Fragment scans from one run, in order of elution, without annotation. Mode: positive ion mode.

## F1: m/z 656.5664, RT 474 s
133.0854:201 177.1108:82 221.1352:102 225.2519:74 265.1650:125 269.2792:63 309.1897:76 313.3108:217 315.3158:66 357.3364:76 415.2551:113 482.3785:57 483.3697:59 551.4540:61 639.5057:999 640.5057:336 653.5047:59 654.5182:70

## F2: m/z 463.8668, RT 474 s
133.0831:70 173.1497:95 177.1123:68 179.1073:86 186.1192:65 231.1929:75 251.1639:72 383.3126:999 384.3182:303 385.3210:77 429.2732:86 440.2848:68 454.3221:212 454.8218:177 455.3264:116 455.8252:161 456.8407:68 461.3614:65

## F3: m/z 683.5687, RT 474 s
117.0898:173 133.0862:999 161.1167:128 175.0950:114 177.1130:750 221.1381:265 225.2588:123 265.1650:249 269.2835:229 309.1920:114 313.3092:469 314.3170:159 353.2155:130 357.3351:440 459.2780:296 595.4831:130 639.5030:184 680.4662:106

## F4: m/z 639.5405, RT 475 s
117.0893:148 133.0856:999 134.0898:173 161.1173:148 169.1952:151 177.1103:459 178.1178:137 221.1380:507 265.1635:196 269.2856:118 309.1897:154 313.3089:465 314.3144:210 357.3323:266 358.3391:109 415.2548:319 559.4073:112 595.4725:185

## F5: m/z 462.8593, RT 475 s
97.1062:84 125.1378:84 231.1909:123 250.2618:88 283.2769:91 383.3121:999 384.3165:334 423.2569:88 443.8269:91 445.3719:116 447.3983:88 451.8416:144 452.8595:285 454.3161:215 454.8176:310 454.8643:91 455.3230:190 460.3557:197

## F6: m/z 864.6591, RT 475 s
93.0682:175 109.0965:193 133.0866:289 135.0941:202 213.1072:210 252.2188:193 278.1772:289 295.1064:193 363.9106:184 386.2131:210 412.2572:202 449.3177:184 583.8794:184 820.0272:245 826.9077:228 860.6600:999 861.6622:982 862.6508:500

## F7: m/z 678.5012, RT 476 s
155.0685:232 162.9931:252 163.1085:222 177.1155:222 188.1073:232 222.1478:242 337.1084:414 338.3433:232 365.1413:999 398.1862:232 399.7707:222 494.4173:242 598.4919:262 654.4761:232 675.1340:242 675.4990:363 676.4400:333 676.5045:293

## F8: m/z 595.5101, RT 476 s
98.1040:143 117.0899:191 133.0857:999 177.1124:444 178.1134:196 221.1364:196 265.1620:172 269.2881:172 305.1531:186 313.3102:473 314.3121:143 327.1992:268 357.3382:378 358.3371:134 371.2285:798 515.3893:827 516.3919:349 593.3656:191

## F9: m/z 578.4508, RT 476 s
102.0659:100 111.0824:106 133.0860:127 217.9394:93 311.2943:999 312.2950:323 313.3072:110 319.2956:89 324.3246:206 325.3299:106 500.2731:100 562.4585:89 563.4036:127 563.4750:113 569.9012:230 570.4048:357 570.9097:134 575.3049:137

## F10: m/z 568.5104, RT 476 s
133.0871:143 177.1121:152 221.1399:54 239.1485:46 265.1657:52 309.1940:53 313.3091:143 327.2002:181 357.3361:94 551.4510:999 552.4550:414 553.4576:113

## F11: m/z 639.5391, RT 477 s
133.0854:999 141.1147:581 177.1134:559 199.1287:283 221.1386:544 227.1291:440 283.1728:403 309.1958:320 369.1928:306 371.2316:380 399.8064:350 515.3925:350 559.4136:716 561.4280:268 595.4766:559 625.4308:268 632.7480:268 636.4371:455

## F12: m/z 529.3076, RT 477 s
107.0894:446 112.0757:446 119.0835:552 142.9381:999 162.1161:489 169.1961:425 190.1250:468 195.1275:404 219.1326:531 239.1495:808 240.1507:701 311.2921:616 315.1314:425 324.2742:425 405.3566:468 449.3822:680 450.4193:999 467.3469:531

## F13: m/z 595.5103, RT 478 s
117.0917:108 133.0859:843 141.1649:167 177.1126:940 221.1389:336 225.2597:162 265.1618:128 269.2822:204 313.3092:587 327.2070:162 328.2033:136 357.3334:345 358.3402:119 371.2281:999 507.4220:139 515.3889:282 551.4471:223 552.4469:134

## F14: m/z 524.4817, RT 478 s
133.0839:144 177.1130:153 283.1753:266 284.1778:88 311.2932:105 313.3085:165 357.3336:145 443.3139:146 444.3216:41 507.4245:999 508.4291:319 509.4323:137 522.2213:46

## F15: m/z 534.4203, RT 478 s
117.0872:90 133.0847:100 143.1079:97 177.1121:132 209.1168:86 233.1779:93 311.2942:999 312.2952:154 391.2737:93 518.4454:100 525.8798:200 526.8770:229 528.3469:122 528.8528:175 531.2775:100 531.4157:573 531.8982:100 532.4207:315

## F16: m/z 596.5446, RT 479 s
102.0679:375 109.1048:375 133.0870:735 133.1096:402 177.1126:999 188.1019:361 232.1277:458 283.1700:513 324.1741:361 327.2011:375 349.1804:402 357.3359:402 371.2249:486 515.3931:930 551.4466:416 560.3698:347 588.3946:347 594.0552:402

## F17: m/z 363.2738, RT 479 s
106.0346:253 109.1027:266 121.0266:354 122.0282:253 149.0236:999 155.0463:240 163.0754:696 164.0770:228 167.0321:240 276.0458:253 342.1978:266 343.3094:240 361.2728:240

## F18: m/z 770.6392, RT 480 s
111.1153:210 125.1334:286 133.0844:637 151.1522:140 177.1118:298 206.1375:152 219.1415:140 221.1373:210 265.1604:181 339.3121:234 427.3757:193 503.3074:240 752.5898:146 753.5716:999 754.5803:695 755.4883:152 755.5799:304 768.4772:164

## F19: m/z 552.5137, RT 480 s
133.0847:431 169.1997:191 177.1109:401 221.1395:401 225.2553:215 226.2636:197 283.1781:383 313.3085:443 327.2010:263 328.1988:311 357.3366:275 389.3374:185 427.3341:311 428.3401:185 476.2763:180 507.4229:999 508.4315:269 550.6202:185

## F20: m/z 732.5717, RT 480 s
115.1113:567 118.0897:373 133.0843:552 167.0694:373 231.1387:403 233.1789:791 259.0531:388 287.1450:492 365.1277:686 481.2679:462 487.0141:403 529.2723:417 541.3369:403 711.5469:567 728.5782:820 729.4531:447 729.5810:999 730.5814:388

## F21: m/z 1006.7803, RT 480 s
177.1133:118 227.2034:332 311.2939:999 312.2981:178 313.2954:146 405.3584:178 409.3519:86 422.3838:200 427.3391:978 428.3427:285 429.3416:146 453.3734:93 502.3360:342 507.2924:389 530.2854:93 573.3012:111 574.2918:118 1004.7507:121

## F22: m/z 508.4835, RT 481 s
133.0858:206 177.1113:110 221.1391:47 225.2581:43 239.1454:56 283.1751:132 313.3113:75 357.3370:60 427.3397:999 428.3410:271 429.3437:80 463.3989:250 464.4029:77

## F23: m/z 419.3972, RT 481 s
107.0696:63 113.1327:44 117.0916:53 127.1488:100 133.0857:370 139.1472:41 151.0950:62 177.1119:192 183.2081:42 195.1224:999 196.1242:130 226.2560:70 313.3125:63 357.3414:42 375.3500:60

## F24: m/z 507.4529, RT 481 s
133.0856:177 134.0923:49 177.1107:98 195.1267:42 221.1377:41 239.1469:105 283.1764:126 313.3134:44 357.3390:62 405.3557:47 406.3589:55 407.3651:61 419.3714:41 427.3390:999 428.3410:215 463.3999:267 464.4014:73

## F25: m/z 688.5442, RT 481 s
142.1227:319 210.1215:362 287.1439:333 343.1695:319 360.3392:348 362.2514:319 435.2186:420 436.2354:565 491.2779:492 505.2957:434 667.5272:623 668.5354:420 681.4720:319 684.5526:550 685.5002:608 685.5637:999 686.4974:376 686.5439:434

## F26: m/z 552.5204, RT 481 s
128.0571:82 155.0958:98 234.1469:90 243.1485:98 253.2904:129 256.1525:94 295.1884:94 303.7136:94 311.2963:98 320.9248:86 375.1966:86 463.4032:149 471.3655:999 472.3622:133 527.4985:94 536.9971:86 537.9793:90 550.6357:149

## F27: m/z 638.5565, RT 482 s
111.1190:49 117.0914:62 125.1324:45 133.0860:210 177.1124:170 221.1366:60 265.1636:76 327.2045:48 334.2344:52 339.3264:69 371.2287:194 383.3499:153 471.3630:44 533.4360:52 559.4152:138 621.4939:999 622.4971:452 623.5035:133

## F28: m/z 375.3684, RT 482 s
107.0708:63 111.1164:71 125.1303:46 133.0863:470 134.0878:115 151.0962:999 152.0991:106 153.1606:52 155.1769:60 163.0642:55 169.1134:63 170.1803:60 225.2562:82 269.2879:55 298.1367:52 313.3079:85 358.2363:55 373.3004:68

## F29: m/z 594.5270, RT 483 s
109.1006:61 133.0855:47 177.1105:62 178.1136:46 221.1401:61 222.1407:44 265.1656:63 283.1850:43 327.1980:118 339.3266:107 383.3541:77 471.3629:101 494.4127:48 515.3926:71 577.4675:999 578.4703:304 579.4779:89

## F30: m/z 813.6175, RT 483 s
117.0918:190 121.0790:100 124.0828:152 133.0860:999 146.0896:107 155.1749:121 166.0865:159 177.1113:411 179.0940:93 199.1216:93 221.1391:124 243.1550:93 265.1679:180 385.3716:121 397.3269:193 398.3416:114 484.2943:97 811.4594:100

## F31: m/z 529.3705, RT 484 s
133.0855:88 177.1107:75 239.1469:258 240.1543:53 299.2892:51 449.3826:999 450.3867:259 451.3869:64 497.3890:44

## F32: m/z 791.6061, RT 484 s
102.0700:138 113.0607:249 117.0909:266 133.0863:999 166.0908:178 177.1094:440 221.1349:266 309.1826:178 376.2021:195 397.3203:169 414.2996:151 459.3168:564 460.3328:262 573.3071:142 692.5024:151 788.5142:266 788.6111:178 789.5211:271

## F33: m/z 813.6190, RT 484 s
112.1220:255 131.0727:404 133.0859:999 134.0883:425 155.0992:319 177.1144:712 178.1189:244 214.1201:276 242.1789:308 311.2961:722 353.3036:606 421.2415:351 475.3955:330 547.3667:255 763.8185:255 809.5337:308 810.5562:276 811.2241:298

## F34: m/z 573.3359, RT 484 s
108.0110:299 133.0855:391 142.9388:540 177.1106:368 181.0080:264 277.2261:310 306.1018:287 311.2890:333 361.2733:368 369.3159:287 406.3002:287 421.2754:299 433.9500:344 469.3554:494 494.4392:999 495.4420:276 495.5937:287 557.3003:322

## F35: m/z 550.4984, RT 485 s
133.0855:133 177.1107:124 221.1376:77 283.1752:193 284.1802:68 339.3233:73 383.3526:48 449.3868:43 450.3877:185 451.3894:89 467.4121:79 471.3659:999 472.3701:333 473.3696:92 533.4409:896 534.4454:305 535.4435:91

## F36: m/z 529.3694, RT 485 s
133.0855:152 177.1109:103 212.2421:48 221.1366:106 237.1560:50 239.1493:318 240.1522:139 262.0890:45 299.2949:86 343.3174:53 396.2564:43 449.3846:999 450.3854:399 451.3900:63 527.3760:41

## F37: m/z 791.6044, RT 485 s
111.1188:211 117.0922:169 118.0919:183 133.0861:999 141.1643:155 177.1111:455 221.1385:342 311.2917:652 312.3004:417 353.3010:188 365.1288:150 459.3231:938 460.3243:389 691.4990:202 783.0545:145 787.5944:333 788.6022:206 789.6270:450

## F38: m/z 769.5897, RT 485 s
102.0672:145 117.0902:181 133.0858:999 134.0898:148 144.0760:212 146.0908:138 155.1012:175 168.1084:215 177.1113:599 219.1185:114 221.1416:206 253.2859:126 265.1601:129 311.2943:181 471.3365:117 762.0306:120 767.4748:181 768.0604:172

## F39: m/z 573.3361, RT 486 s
124.9955:209 125.1312:236 142.9363:291 157.1302:236 169.1961:218 189.1312:245 288.1869:209 317.2490:254 356.2109:209 361.2794:218 439.2885:200 449.3782:327 453.3395:436 493.4053:318 494.4403:999 495.4485:572 537.9996:209 571.3939:926

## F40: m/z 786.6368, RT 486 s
311.2947:999 312.2979:256 459.3199:56 691.4943:66 692.5010:55 769.5709:172 770.5877:52

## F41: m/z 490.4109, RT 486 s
115.1120:349 173.1516:492 214.1553:196 231.1949:167 233.1767:170 239.1456:208 243.1720:164 269.7185:369 270.2206:240 272.1925:161 298.7445:164 414.8286:123 481.8709:999 482.3742:393 482.8733:378 484.3482:463 484.8460:255 485.3552:149

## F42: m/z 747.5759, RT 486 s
124.0792:216 133.0852:999 146.0938:219 155.0975:216 173.1551:321 177.1123:612 221.1367:180 222.1416:183 287.1438:190 312.2973:229 333.1938:269 647.4711:665 739.0294:301 739.5253:193 744.5745:246 745.5290:308 745.5616:321 746.0401:216

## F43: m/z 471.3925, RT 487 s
117.0904:999 118.0904:355 133.0866:389 172.1180:355 173.1210:355 175.0204:355 175.1360:491 190.0866:372 199.1528:491 201.1217:423 213.2193:355 215.1192:423 313.2777:474 340.2146:474 453.3531:440 457.3660:440 468.3696:846 469.3542:813

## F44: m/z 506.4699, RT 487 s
133.0842:138 177.1115:120 221.1382:40 239.1491:291 339.3247:63 489.4144:999 490.4185:351 491.4189:60

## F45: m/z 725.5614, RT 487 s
102.0668:325 133.0867:999 155.0989:285 157.0837:359 177.1129:531 178.1154:303 221.1410:474 311.2948:668 312.2951:285 366.1441:262 515.3995:234 643.5091:251 647.4648:645 717.0058:474 717.5145:274 722.3139:257 723.3315:240 723.4583:388

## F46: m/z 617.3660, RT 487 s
142.9379:440 171.1360:237 193.0419:217 195.0620:197 239.0869:355 265.1057:243 283.1148:296 301.0362:204 361.2784:197 469.3528:204 493.3490:283 497.3814:519 498.3866:368 537.3782:296 538.4645:999 539.4727:270 614.4529:197 615.4241:191

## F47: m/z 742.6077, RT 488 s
115.1131:79 133.0860:56 173.1518:144 231.1960:50 233.1759:56 269.7190:56 311.2942:999 312.2965:294 317.7060:49 365.1404:47 647.4709:267 648.4727:133 725.5413:135 726.5402:54 727.5499:52 739.0237:79 739.4783:55 739.5710:53

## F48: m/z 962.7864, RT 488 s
117.0909:438 133.1026:245 157.1218:306 173.1539:999 227.1975:367 231.1958:632 232.2005:265 233.1701:285 289.2366:408 347.2772:306 617.3337:785 619.3431:306 623.3328:347 862.6537:489 868.6099:448 945.7050:408 946.7032:387 959.5741:285

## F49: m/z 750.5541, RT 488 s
89.0579:53 115.1111:77 117.0901:115 124.0788:79 133.0850:137 173.1563:80 177.1119:91 221.1397:57 314.2779:40 365.1342:50 743.5674:49 747.5294:999 748.0359:955 748.5320:544 749.0364:165

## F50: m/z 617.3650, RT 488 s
142.9398:279 151.0359:232 193.0446:141 195.0630:130 221.0762:192 239.0856:268 243.1184:210 265.0999:134 449.3163:109 453.3584:134 469.3524:134 497.3792:734 513.3757:185 537.3701:304 538.4667:999 539.4708:214 572.4077:127 615.4545:109

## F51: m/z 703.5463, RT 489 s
102.0665:462 111.0732:243 124.0821:462 131.0683:243 133.0862:999 177.1110:680 199.1244:238 221.1385:537 311.2950:248 312.2970:613 333.1904:365 365.1369:411 603.4431:365 617.3353:360 694.9900:324 699.5396:370 700.5490:299 701.4694:243

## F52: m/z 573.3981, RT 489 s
128.1493:63 131.0736:60 133.0866:116 177.1131:143 211.2427:94 235.1609:58 237.9589:58 248.9175:58 283.1755:283 299.2968:194 300.2962:60 343.3159:73 439.3968:65 449.3691:60 493.4079:999 494.4153:423 537.9944:60 571.4140:80

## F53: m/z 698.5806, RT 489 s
133.0852:86 177.1098:56 221.1375:72 230.1483:49 311.2941:999 312.2961:258 355.7908:66 377.8047:44 399.8156:48 603.4447:121 617.3261:83 681.5161:194 682.5238:90 695.0035:153 695.4896:78

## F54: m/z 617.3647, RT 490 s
101.0601:158 142.9379:688 193.0430:191 195.0604:147 203.1795:191 221.0805:295 239.0863:322 243.1185:218 265.0989:202 283.1142:142 497.3806:999 498.3897:235 513.3768:186 537.4356:360 538.3752:240 538.4653:808 539.4675:437 572.9204:169

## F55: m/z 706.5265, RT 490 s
133.0863:95 177.1125:77 365.1367:54 703.5078:999 704.0095:867 704.5108:417 705.0135:160

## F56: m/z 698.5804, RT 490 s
133.0858:183 177.1158:102 219.1209:79 311.2941:999 312.2965:271 313.3037:93 568.8422:106 603.4454:364 604.4520:102 617.3286:97 619.4210:86 681.5120:183 682.5227:84 694.9954:221 695.4366:75 695.5062:149 696.4903:90 696.9974:99

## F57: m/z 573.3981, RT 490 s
117.0915:54 133.0845:90 155.1007:54 157.1210:128 177.1119:133 195.1248:77 206.1448:115 221.1376:95 227.2006:97 235.1640:61 283.1752:207 299.2931:119 343.3174:112 399.2411:74 449.3809:67 493.4093:999 494.4130:214 509.9885:59

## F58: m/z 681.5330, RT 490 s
102.0676:165 117.0891:226 133.0860:999 166.0904:176 177.1115:397 243.1206:117 337.1031:126 365.1344:211 366.1406:130 559.4163:215 598.4924:156 603.4443:549 604.4438:252 638.4499:156 672.9819:278 673.4844:291 673.9838:135 678.3430:146

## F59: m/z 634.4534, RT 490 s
133.0820:54 283.1733:51 311.2955:71 327.2015:66 427.3614:47 537.4352:453 538.4397:113 554.4619:999 555.4677:368 556.4652:144 559.4171:223 588.3943:45

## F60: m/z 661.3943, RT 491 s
133.0859:178 142.9374:148 177.1127:234 221.1398:109 239.0858:278 243.1524:114 287.1427:110 341.3390:137 361.2732:118 541.4075:999 542.4109:262 543.4181:115 582.5012:160 616.4481:161 650.9713:494 651.4691:403 653.4490:199 659.4781:934

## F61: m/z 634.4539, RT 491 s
311.2928:62 537.4363:289 538.4409:236 554.4630:999 555.4650:383 556.4693:86 559.4193:237

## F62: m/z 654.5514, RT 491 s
177.1098:78 221.1362:99 283.1743:65 311.2921:999 312.2970:398 334.2816:65 341.3413:57 515.3896:150 524.8264:101 575.3909:304 576.3892:115 607.3676:62 611.3082:62 616.9446:69 637.4855:242 650.9764:115 651.4361:78 652.4531:143

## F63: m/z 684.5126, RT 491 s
133.0861:93 155.0986:41 177.1126:49 559.4188:111 603.4451:221 604.4476:85 605.4513:45 673.4816:41 681.4959:999 681.9975:650 682.4968:428 683.0001:108

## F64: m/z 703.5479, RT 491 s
117.0964:104 133.0855:100 337.1031:154 365.1378:344 575.3924:165 585.4332:147 586.4462:168 603.4439:999 604.4520:598 605.4443:347 617.3299:104 620.4174:118 683.4041:272 684.4047:104 699.9684:129 700.5512:200 701.4609:265 701.5279:132

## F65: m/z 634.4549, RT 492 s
133.0868:53 537.4349:228 538.4380:85 554.4625:999 555.4674:297 556.4655:62 559.4161:213 628.9578:101 629.4529:43

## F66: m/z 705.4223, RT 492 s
142.9379:81 239.0845:79 243.1169:62 265.1011:93 283.1133:40 287.1490:69 309.1267:68 365.1342:54 541.4099:47 585.4335:999 586.4354:274 587.4415:85 601.4249:56 603.4456:96 604.4482:76 605.4517:131 625.4285:44 703.5027:46

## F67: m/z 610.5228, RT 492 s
133.0839:78 251.0833:52 311.2928:999 312.2971:304 487.3911:41 531.3655:50 533.3613:40 572.4223:74 593.4597:195 594.4633:133

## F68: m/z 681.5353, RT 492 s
133.0859:60 559.4161:115 582.4850:56 598.4891:312 599.4907:142 600.4954:46 603.4444:999 604.4467:284 678.3335:75 679.3331:79

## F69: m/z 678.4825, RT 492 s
341.3416:51 581.4615:154 582.4829:97 598.4889:999 599.4905:389 600.4943:58 603.4440:530 672.9875:72 673.4869:46

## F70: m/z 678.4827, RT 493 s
581.4626:156 582.4874:67 598.4883:999 599.4934:348 600.4927:77 601.4956:41 603.4443:346

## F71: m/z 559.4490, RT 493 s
165.1321:406 206.1316:423 227.1229:491 285.1706:457 315.1759:677 355.2837:626 367.3241:491 389.3841:440 455.3330:525 500.3413:626 500.8462:626 508.8519:999 509.3496:643 511.3176:423 511.3456:508 511.8415:440 525.3835:863 539.4323:626

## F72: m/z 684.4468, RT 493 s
227.1278:71 397.2238:84 415.2323:79 483.3677:40 559.4164:120 603.4443:999 604.4476:359 605.4523:84 653.4568:56

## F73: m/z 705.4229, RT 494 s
142.9402:62 195.0591:50 239.0851:121 243.1199:47 265.1031:45 283.1139:71 287.1479:53 309.1287:58 405.2971:75 541.4102:46 585.4324:999 586.4360:354 587.4395:56 601.4257:50 603.4407:80 604.4449:105 605.4493:85 625.4282:42

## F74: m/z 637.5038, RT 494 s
133.0848:81 554.4606:207 555.4641:164 559.4185:999 560.4213:234

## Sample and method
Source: Homo sapiens
Instrument: maXis
Preparation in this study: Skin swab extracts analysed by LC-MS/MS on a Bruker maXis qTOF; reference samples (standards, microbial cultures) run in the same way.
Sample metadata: material: skin swab
Data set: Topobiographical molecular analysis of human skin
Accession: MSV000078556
